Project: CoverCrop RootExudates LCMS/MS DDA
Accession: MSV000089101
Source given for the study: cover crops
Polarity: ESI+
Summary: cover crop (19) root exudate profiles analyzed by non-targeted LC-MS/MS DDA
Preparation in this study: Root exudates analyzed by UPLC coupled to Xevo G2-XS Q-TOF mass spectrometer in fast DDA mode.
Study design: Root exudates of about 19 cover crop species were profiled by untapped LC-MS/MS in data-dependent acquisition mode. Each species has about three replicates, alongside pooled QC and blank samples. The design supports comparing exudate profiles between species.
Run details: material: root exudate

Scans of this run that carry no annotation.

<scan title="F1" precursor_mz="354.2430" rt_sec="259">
<mz>69.074 86.097 96.079 100.113 114.092 127.076 148.123 155.125 155.132 173.136 185.115 196.169 202.146 210.151 213.193 215.059 227.147 250.165 254.863 254.874 256.145 272.090 274.026 282.153 284.192 297.128 297.139 337.166</mz>
<height>44 272 32 999 178 48 39 33 30 44 27 40 76 41 62 28 50 43 32 29 36 63 32 52 66 76 79 95</height>
</scan>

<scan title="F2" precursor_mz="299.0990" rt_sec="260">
<mz>82.074 100.083 100.116 107.087 111.045 114.092 119.091 128.073 141.114 141.123 148.124 155.072 155.117 182.154 187.079 195.121 196.173 199.180 199.189 202.020 209.173 213.079 225.129 227.177 239.176 282.104 282.181 282.255</mz>
<height>140 78 335 96 98 999 77 90 324 57 86 56 186 257 79 106 63 84 61 64 78 83 71 57 77 59 97 171</height>
</scan>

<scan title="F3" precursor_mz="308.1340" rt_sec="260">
<mz>165.026 243.208 264.143 265.139 279.171 293.140 294.145</mz>
<height>22 22 233 40 21 999 137</height>
</scan>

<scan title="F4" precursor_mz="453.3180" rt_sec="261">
<mz>100.113 112.113 114.093 193.085 209.163 209.173 210.150 226.194 232.099 278.119 294.141 307.248 309.253 318.080 326.290 328.134 336.230 336.251 337.021 364.347 382.221 391.173 395.185 412.114 417.805 435.323 435.344 436.341</mz>
<height>398 240 355 297 692 242 931 187 182 197 197 273 245 187 177 197 345 206 412 221 264 192 182 211 273 382 999 513</height>
</scan>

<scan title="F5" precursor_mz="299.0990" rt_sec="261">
<mz>96.080 100.111 114.091 123.020 126.092 128.065 141.113 148.121 148.132 155.125 166.074 170.128 182.153 183.158 196.173 199.087 205.169 209.168 210.154 210.161 213.075 213.193 213.204 225.164 228.175 239.174 254.042 281.154</mz>
<height>104 84 999 68 53 87 231 239 115 50 56 82 155 65 79 60 68 69 51 143 117 73 64 68 84 57 54 68</height>
</scan>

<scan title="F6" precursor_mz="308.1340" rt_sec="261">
<mz>93.069 100.115 114.097 145.103 149.026 163.049 165.016 176.147 202.975 210.055 210.175 217.113 248.077 249.042 250.139 264.139 265.151 268.131 272.142 274.138 290.140 290.165 293.113 293.143 294.143 294.156</mz>
<height>28 22 40 25 53 33 27 25 29 34 28 20 20 22 21 185 37 26 31 61 31 43 22 999 205 104</height>
</scan>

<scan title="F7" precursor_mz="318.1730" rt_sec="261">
<mz>107.086 133.108 143.058 147.014 149.024 171.114 174.102 175.119 177.107 190.123 190.135 208.071 213.120 219.028 226.121 236.170 236.997 238.085 242.089 246.147 255.009 262.210 272.205 283.195 289.083 300.202 301.207 318.177</mz>
<height>89 80 114 111 82 97 117 82 82 159 80 101 165 111 111 102 999 136 89 95 101 229 222 117 87 523 159 105</height>
</scan>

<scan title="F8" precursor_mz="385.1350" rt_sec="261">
<mz>84.075 114.089 121.033 147.080 160.073 172.075 172.135 178.137 184.069 198.141 237.100 239.097 246.081 248.180 249.161 250.095 250.162 277.085 286.124 297.173 304.173 323.167 338.224 367.156 367.168 367.251 367.287 367.799</mz>
<height>334 375 345 304 476 496 312 709 304 466 446 750 557 304 496 324 375 324 527 496 608 979 618 420 999 476 385 304</height>
</scan>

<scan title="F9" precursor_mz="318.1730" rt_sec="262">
<mz>69.073 93.071 149.021 172.124 181.062 186.130 188.121 193.008 197.147 200.071 214.100 218.112 218.981 220.176 222.137 227.123 236.998 237.098 237.133 237.955 253.138 261.098 264.026 276.199 278.101 282.194 300.132 300.202</mz>
<height>46 102 79 51 51 82 57 591 84 59 89 51 52 66 69 50 999 50 66 51 51 67 56 49 47 83 90 106</height>
</scan>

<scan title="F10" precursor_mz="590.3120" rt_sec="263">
<mz>103.038 113.079 147.111 240.137 244.155 255.118 300.165 312.196 318.132 338.092 348.112 402.700 428.419 454.108 463.234 496.165 523.132 528.524 545.244 547.178 548.285 548.366 563.089 568.797 573.217 573.789 574.186 574.236</mz>
<height>464 464 563 422 436 647 605 703 464 605 450 450 675 872 703 464 436 717 464 703 464 464 549 999 436 507 844 521</height>
</scan>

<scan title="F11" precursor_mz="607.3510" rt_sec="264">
<mz>110.074 363.035 554.261 578.013 582.137</mz>
<height>999 783 783 866 816</height>
</scan>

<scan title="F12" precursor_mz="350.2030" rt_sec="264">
<mz>81.076 82.035 83.085 93.072 108.046 112.117 117.079 135.086 150.082 164.152 178.053 184.108 192.045 201.125 214.121 222.116 223.087 235.015 236.146 265.129 268.047 280.083 290.167 291.046 305.115 307.164 333.167 350.199</mz>
<height>415 269 369 300 446 354 254 469 476 400 369 254 238 537 338 446 269 407 645 254 269 623 269 446 469 284 999 323</height>
</scan>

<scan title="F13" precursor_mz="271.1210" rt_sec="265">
<mz>77.040 98.099 103.043 112.079 137.110 141.044 148.110 159.073 165.136 169.081 171.049 172.083 173.103 181.056 182.159 185.079 189.006 189.081 194.074 194.083 195.103 198.091 201.156 215.142 225.056 230.223 254.103 257.083</mz>
<height>418 298 298 368 278 547 388 398 338 394 288 318 388 467 358 375 298 999 328 378 418 358 288 368 348 477 408 308</height>
</scan>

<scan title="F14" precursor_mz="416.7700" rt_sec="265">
<mz>114.095 117.144 173.100 209.163 218.117 227.173 228.153 245.018 249.228 261.220 272.201 295.195 296.209 336.115 344.269 344.735 344.759 346.283 355.161 355.176 359.747 360.271 381.311 399.317 400.302 407.820 408.286 408.783</mz>
<height>949 618 409 723 905 392 392 461 418 540 697 514 566 383 392 636 531 374 453 624 993 999 685 818 435 609 644 636</height>
</scan>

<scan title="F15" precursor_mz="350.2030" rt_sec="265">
<mz>100.110 107.083 107.089 108.022 113.122 114.101 123.080 124.115 151.080 163.078 164.147 167.082 184.102 211.111 218.078 232.038 233.087 250.070 264.055 269.139 293.135 306.227 309.163 314.218 333.170 333.217 335.147 350.204</mz>
<height>436 612 385 861 540 597 550 701 586 379 436 368 402 494 999 884 735 607 459 448 930 563 620 353 799 942 746 861</height>
</scan>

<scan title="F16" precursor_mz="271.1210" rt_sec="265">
<mz>53.040 83.090 98.082 111.052 112.077 114.057 114.097 147.097 162.918 169.069 171.001 171.094 173.095 184.033 186.042 201.056 203.105 211.159 213.059 214.120 223.122 226.056 226.096 230.150 240.156 242.053 254.082 254.164</mz>
<height>373 626 462 641 865 671 686 403 581 850 418 611 835 596 373 537 791 492 999 418 492 418 388 507 686 418 388 776</height>
</scan>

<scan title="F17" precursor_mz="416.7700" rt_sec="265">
<mz>112.115 114.090 114.100 182.012 184.135 210.148 211.097 271.159 279.210 295.198 327.023 344.258 351.746 352.246 355.177 356.187 357.148 360.262 363.311 364.287 381.318 382.290 382.299 387.246 387.745 399.174 399.216 400.325</mz>
<height>282 804 569 236 231 231 287 405 999 297 236 236 441 291 559 307 241 241 287 410 676 306 447 236 318 297 415 497</height>
</scan>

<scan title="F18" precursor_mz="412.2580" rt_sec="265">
<mz>72.080 89.111 95.088 100.114 103.038 112.117 114.088 114.094 131.079 203.110 205.095 207.112 207.150 209.098 211.111 227.107 239.106 249.141 249.169 253.118 265.163 271.216 280.149 295.171 296.171 376.265 377.277 395.297</mz>
<height>64 74 85 220 151 95 66 178 71 111 63 101 72 103 64 287 93 64 103 106 122 88 102 999 96 65 127 168</height>
</scan>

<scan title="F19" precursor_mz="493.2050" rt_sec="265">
<mz>89.108 124.082 207.058 223.161 227.064 227.108 245.194 257.097 295.164 295.180 321.704 336.232 339.096 368.093 396.254 415.707 415.723 424.203 432.241 435.217 435.231 451.256 453.149 460.216 464.261 476.149 476.221 477.209</mz>
<height>353 538 331 315 277 261 323 322 999 377 446 869 415 807 338 292 261 361 353 627 843 438 492 484 323 292 277 315</height>
</scan>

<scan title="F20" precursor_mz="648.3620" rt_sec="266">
<mz>89.058 89.066 99.044 117.094 125.059 133.087 145.085 155.070 161.129 175.101 177.109 221.137 243.121 243.135 259.125 261.137 305.159 349.191 361.173 393.216 437.250 481.276 494.259 582.717 590.269 630.233 631.356 632.359</mz>
<height>280 123 380 164 133 798 107 407 125 104 252 169 111 208 276 328 185 216 192 112 164 109 127 127 133 107 999 195</height>
</scan>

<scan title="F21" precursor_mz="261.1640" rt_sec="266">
<mz>95.015 97.031 97.041 120.086 121.036 132.081 132.088 136.088 139.013 145.111 161.069 162.126 162.134 169.034 179.098 179.124 188.137 188.146 189.148 189.160 205.109 205.120 216.175 219.094 234.101 244.071 244.102 244.157</mz>
<height>126 189 999 147 236 835 164 111 242 150 147 131 114 114 141 296 135 290 108 192 218 121 187 102 132 174 108 180</height>
</scan>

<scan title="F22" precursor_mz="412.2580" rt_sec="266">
<mz>87.049 100.110 100.115 103.044 114.097 127.073 141.080 151.125 195.098 209.097 210.148 213.142 223.159 227.106 227.181 229.061 239.110 253.129 277.161 295.170 296.165 296.180 326.695 330.203 359.288 371.146 377.276 395.300</mz>
<height>144 140 350 104 491 97 78 117 81 78 119 79 111 495 78 114 114 259 160 999 120 190 96 148 72 85 127 121</height>
</scan>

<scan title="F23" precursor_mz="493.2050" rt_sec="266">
<mz>76.047 89.108 134.840 168.111 183.048 231.177 237.127 257.091 257.107 261.136 265.110 265.122 266.110 295.174 296.201 305.007 313.185 348.225 373.043 385.162 430.406 448.264 450.292 453.200 465.244 475.201 476.195 482.021</mz>
<height>365 357 422 373 349 462 365 999 613 397 446 342 584 406 625 325 487 479 422 592 414 349 414 365 341 364 486 787</height>
</scan>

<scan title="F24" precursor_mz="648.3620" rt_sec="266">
<mz>87.050 89.060 99.048 111.047 131.079 133.085 134.093 155.070 155.083 175.099 177.112 199.098 217.109 221.143 243.132 261.132 287.153 349.179 349.195 373.182 392.121 395.257 475.216 520.130 630.240 631.325 631.358 632.366</mz>
<height>113 501 85 206 79 999 113 372 98 167 319 81 119 81 98 91 139 107 102 110 167 118 94 102 82 101 690 361</height>
</scan>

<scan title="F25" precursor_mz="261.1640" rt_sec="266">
<mz>55.052 83.087 97.039 97.047 119.049 119.085 122.975 132.081 132.091 138.057 139.005 144.045 146.028 148.078 162.095 172.109 173.144 178.135 188.139 189.153 198.111 202.159 205.108 215.130 219.151 244.169 244.183 251.097</mz>
<height>104 89 832 507 120 104 147 999 157 233 120 129 126 95 150 92 92 92 264 518 101 98 126 150 123 184 190 162</height>
</scan>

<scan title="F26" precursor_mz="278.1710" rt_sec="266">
<mz>119.089 122.097 136.112 136.118 137.123 150.134 173.056 178.124 196.134 197.138 201.047 204.176</mz>
<height>36 40 39 34 39 32 25 65 821 89 999 23</height>
</scan>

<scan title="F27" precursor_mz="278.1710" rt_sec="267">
<mz>108.088 119.086 122.093 128.063 133.100 136.111 137.117 137.129 150.127 173.054 178.126 196.134 197.133 201.047 204.175</mz>
<height>21 45 34 21 47 68 20 21 38 48 52 930 43 999 36</height>
</scan>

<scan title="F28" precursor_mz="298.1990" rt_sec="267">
<mz>67.061 83.085 91.054 95.089 97.102 119.089 122.101 140.107 160.086 169.069 171.121 197.114 198.107 199.113 209.062 209.073 209.111 210.132 223.120 237.126 240.186 240.199 241.197 242.112 248.135 257.115 266.165 281.155</mz>
<height>166 79 74 297 70 115 103 117 83 83 115 77 166 83 115 80 72 79 148 77 136 999 108 76 72 77 148 92</height>
</scan>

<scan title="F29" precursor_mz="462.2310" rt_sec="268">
<mz>87.053 98.099 112.116 114.092 121.110 149.027 159.096 175.013 179.042 219.113 221.154 225.204 227.099 230.134 249.180 254.121 285.142 287.182 334.239 362.193 383.244 400.300 403.248 405.169 419.091 425.326 428.247 445.230</mz>
<height>239 366 673 303 352 260 218 345 239 232 260 317 317 310 225 401 267 232 999 324 373 352 246 287 281 246 500 317</height>
</scan>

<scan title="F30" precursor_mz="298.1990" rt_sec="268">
<mz>95.085 114.092 115.058 119.054 121.108 131.058 131.082 132.062 132.098 140.102 140.112 143.093 151.040 154.119 158.120 196.107 196.119 196.168 198.109 198.159 213.123 223.118 225.132 239.114 240.110 240.199 246.157 283.800</mz>
<height>218 397 153 205 366 227 240 144 135 253 279 218 336 170 218 166 170 262 772 236 319 331 135 140 192 999 284 144</height>
</scan>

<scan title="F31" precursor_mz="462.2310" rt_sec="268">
<mz>112.112 115.091 131.089 196.184 199.151 205.168 225.040 230.222 234.122 253.070 276.728 282.146 304.128 317.158 318.656 333.271 337.204 342.216 342.925 347.177 348.239 370.185 380.040 398.838 405.204 422.185 426.148 444.290</mz>
<height>465 395 406 662 406 406 372 383 500 627 859 576 662 395 511 476 383 662 383 545 534 500 708 732 476 599 999 476</height>
</scan>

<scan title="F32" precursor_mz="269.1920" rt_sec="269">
<mz>60.043 81.035 83.088 93.078 100.114 105.058 105.067 105.074 112.112 113.109 113.120 152.108 157.063 158.109 158.119 158.127 166.039 170.115 170.125 181.071 186.141 187.142 187.153 188.079 192.037 201.172 209.132 252.065</mz>
<height>30 48 195 56 31 53 48 41 999 59 91 41 31 32 167 95 59 104 205 40 57 126 57 43 34 31 31 39</height>
</scan>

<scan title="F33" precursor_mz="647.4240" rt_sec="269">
<mz>133.090 169.102 207.063 215.145 229.065 240.101 270.141 276.120 290.157 337.233 375.157 387.179 417.210 457.125 467.139 503.715 506.315 516.664 542.325 576.744 579.206 587.296 601.172 626.696 627.634 631.216 637.675 640.430</mz>
<height>238 212 265 271 285 397 225 199 245 212 331 212 212 218 265 212 212 212 291 371 238 278 463 245 999 364 285 218</height>
</scan>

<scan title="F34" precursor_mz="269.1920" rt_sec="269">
<mz>83.088 86.020 88.037 95.084 100.112 100.118 105.067 107.086 111.009 112.114 113.104 113.115 114.058 124.114 124.121 131.086 156.068 158.120 165.073 170.118 175.148 187.145 189.095 194.097 200.120 209.100 256.084 260.070</mz>
<height>45 26 71 44 24 30 136 47 21 999 32 52 26 22 38 23 43 273 24 227 25 280 27 23 31 36 38 22</height>
</scan>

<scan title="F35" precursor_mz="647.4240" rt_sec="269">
<mz>87.042 112.113 162.061 164.113 178.124 245.109 287.159 315.167 330.059 387.008 407.038 429.072 473.277 509.834 529.616 564.219 564.560 582.426 584.762 612.223 612.391 617.161 620.977 624.658 629.363 630.242 631.262 631.365</mz>
<height>391 424 435 369 543 337 467 500 999 348 337 652 391 413 380 359 511 359 760 402 359 424 673 348 359 467 435 500</height>
</scan>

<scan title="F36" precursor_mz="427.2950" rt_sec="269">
<mz>72.080 83.083 112.115 114.086 114.094 139.111 157.093 166.129 184.132 196.170 198.145 212.130 213.197 215.046 218.115 247.049 279.223 280.213 285.152 312.195 322.254 340.257 365.176 386.159 409.356 410.230 410.254 410.270</mz>
<height>151 85 210 500 999 101 135 228 111 85 127 135 113 191 102 127 123 101 164 92 264 129 82 123 123 130 95 217</height>
</scan>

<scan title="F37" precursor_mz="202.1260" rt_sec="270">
<mz>66.003 77.042 80.049 92.064 93.046 119.085 123.085 124.920 127.058 128.065 129.068 130.071 139.041 147.090 147.098 147.111 157.075 158.112 159.109 162.055 165.020 172.096 174.127 181.013 184.070 184.105 184.123 200.147</mz>
<height>122 157 122 151 122 116 146 169 116 314 122 122 146 239 169 443 128 180 163 204 140 128 999 169 140 180 198 163</height>
</scan>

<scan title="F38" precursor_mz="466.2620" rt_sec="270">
<mz>112.116 127.057 131.049 134.081 149.025 152.020 172.007 172.041 227.102 243.174 265.050 269.098 278.070 279.187 346.249 390.204 390.262 400.136 400.810 404.309 406.204 407.255 408.264 409.323 409.784 430.278 449.311 461.715</mz>
<height>423 645 418 835 468 582 557 771 480 721 860 455 569 607 848 506 557 569 974 620 468 999 872 557 670 430 582 607</height>
</scan>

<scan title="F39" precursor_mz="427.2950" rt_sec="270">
<mz>70.069 103.039 114.094 115.097 166.123 166.163 198.148 199.155 213.198 215.048 215.098 227.108 235.145 236.135 267.138 283.163 283.232 295.230 296.216 327.205 344.228 355.242 381.267 382.286 392.262 409.272 410.269 410.284</mz>
<height>231 116 999 110 181 489 207 138 185 139 110 194 148 159 115 117 130 119 179 112 125 130 222 174 128 132 113 176</height>
</scan>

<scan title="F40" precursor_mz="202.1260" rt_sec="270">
<mz>90.003 91.065 105.066 105.076 115.056 117.065 119.054 124.920 128.060 129.072 132.084 133.068 143.090 146.096 158.102 159.096 160.103 161.038 173.115 174.131 175.046 175.054 175.073 175.090 175.130 187.134 188.102 200.069</mz>
<height>279 764 294 500 635 279 353 412 353 588 441 279 279 294 294 999 515 323 588 764 356 294 676 441 588 603 338 294</height>
</scan>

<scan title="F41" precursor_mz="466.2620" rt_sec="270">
<mz>115.095 140.114 144.064 148.088 171.060 172.048 180.071 181.108 196.099 209.055 210.154 246.120 263.146 269.099 278.113 283.180 305.677 309.204 335.736 364.109 401.290 401.820 409.332 427.142 435.206 448.283 448.305 458.306</mz>
<height>369 387 342 468 351 324 414 387 414 837 477 405 738 522 333 342 450 324 486 495 585 324 441 468 432 387 999 423</height>
</scan>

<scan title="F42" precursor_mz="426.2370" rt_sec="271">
<mz>84.081 100.080 114.088 114.094 123.081 152.077 170.154 177.064 184.165 184.183 193.070 211.104 230.237 272.166 284.238 289.128 299.182 314.208 317.070 337.225 344.129 373.254 380.267 381.269 385.155 385.169 404.276 409.266</mz>
<height>380 410 254 327 254 254 362 344 278 254 266 302 266 278 284 272 404 320 254 278 374 260 791 290 999 385 260 278</height>
</scan>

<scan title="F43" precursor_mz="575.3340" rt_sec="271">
<mz>99.041 100.113 217.104 229.175 296.191 296.205 297.209 299.133 318.214 350.229 373.731 377.290 445.304 467.291 468.305 485.299 491.305 491.319 492.314 503.317 504.300 521.331 521.346 540.351 557.261 557.323 557.351 558.362</mz>
<height>273 211 233 238 242 431 279 229 194 255 273 282 330 216 242 334 999 486 230 854 238 530 198 321 224 189 656 370</height>
</scan>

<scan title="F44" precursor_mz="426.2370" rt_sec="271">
<mz>103.051 107.050 114.086 114.095 137.101 139.118 163.110 184.179 207.163 210.155 217.088 220.136 227.136 308.053 326.210 327.122 338.217 345.278 380.262 381.254 385.153 385.168 391.265 408.201 409.081 409.238 410.354 418.316</mz>
<height>413 338 366 855 644 517 611 620 582 524 517 920 704 347 648 404 620 413 532 620 446 999 413 808 357 395 432 385</height>
</scan>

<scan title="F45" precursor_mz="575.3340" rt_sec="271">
<mz>110.099 138.060 180.108 235.019 296.201 297.205 358.248 359.245 382.269 385.257 390.319 395.306 473.300 474.290 485.319 491.311 492.319 498.205 503.308 514.296 521.325 522.325 531.249 539.328 540.325 557.338 557.356 559.081</mz>
<height>232 261 232 185 373 268 145 195 134 145 221 141 625 195 181 999 141 148 427 148 818 185 199 351 141 604 200 170</height>
</scan>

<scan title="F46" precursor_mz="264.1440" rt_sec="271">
<mz>119.091 121.027 149.024 149.031 165.033 165.066 180.077 181.090 182.095 193.090 194.091 194.102 195.105 206.100 207.102 207.116 208.120 218.198 220.124 221.128 234.126 234.137 246.069 246.187 247.193 248.147 249.148 249.159</mz>
<height>47 130 246 142 51 73 56 999 128 128 287 859 267 67 172 61 65 141 94 70 57 69 54 232 137 91 82 80</height>
</scan>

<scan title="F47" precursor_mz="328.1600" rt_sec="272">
<mz>83.090 100.114 123.054 137.062 147.082 147.121 157.067 167.076 171.120 184.131 189.058 201.095 212.097 223.122 229.020 229.082 248.142 253.096 255.076 265.053 279.195 282.188 283.165 296.189 296.207 299.223 301.178 310.179</mz>
<height>333 333 371 568 508 394 288 272 318 346 288 272 325 295 272 295 348 318 325 325 303 999 416 325 477 522 734 394</height>
</scan>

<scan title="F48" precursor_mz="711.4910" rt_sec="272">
<mz>86.093 221.087 227.176 293.088 302.081 340.260 355.221 357.111 369.842 392.739 452.375 500.269 504.235 530.874 531.250 567.429 580.417 581.402 582.187 585.439 613.364 619.207 621.328 680.822 693.479 693.506 694.498 698.398</mz>
<height>313 291 321 395 306 291 343 410 283 321 306 425 313 343 679 470 455 388 268 358 313 291 276 276 518 974 999 328</height>
</scan>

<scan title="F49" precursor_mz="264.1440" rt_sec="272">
<mz>93.032 95.066 121.029 149.018 149.025 159.123 180.079 181.089 181.099 182.098 193.092 193.100 194.096 194.107 195.093 195.105 207.100 208.115 208.131 209.118 221.121 234.133 246.178 246.195 247.057 248.149 249.155 264.146</mz>
<height>74 63 276 165 437 61 176 999 340 126 260 72 729 302 71 522 135 125 84 66 111 62 60 144 142 71 245 64</height>
</scan>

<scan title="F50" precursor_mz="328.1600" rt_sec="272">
<mz>85.024 100.116 112.111 125.071 128.119 130.106 157.102 160.992 184.090 186.100 204.989 207.122 214.119 223.109 229.137 250.156 251.099 253.115 262.168 270.125 278.151 282.189 286.078 292.222 293.161 296.203 309.986 310.187</mz>
<height>283 417 511 394 338 315 330 386 299 315 354 425 535 283 323 299 315 330 520 299 346 338 338 520 834 999 543 535</height>
</scan>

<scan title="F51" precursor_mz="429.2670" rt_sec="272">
<mz>70.071 87.044 98.063 143.047 148.110 151.078 203.078 215.089 247.148 261.185 271.171 324.173 328.223 329.262 339.137 346.239 347.247 375.266 376.248 376.278 385.208 393.280 394.252 411.263 411.289 412.292 420.068 429.271</mz>
<height>289 172 251 169 179 243 227 169 165 179 234 238 243 231 175 448 233 999 282 238 189 939 198 208 682 262 165 361</height>
</scan>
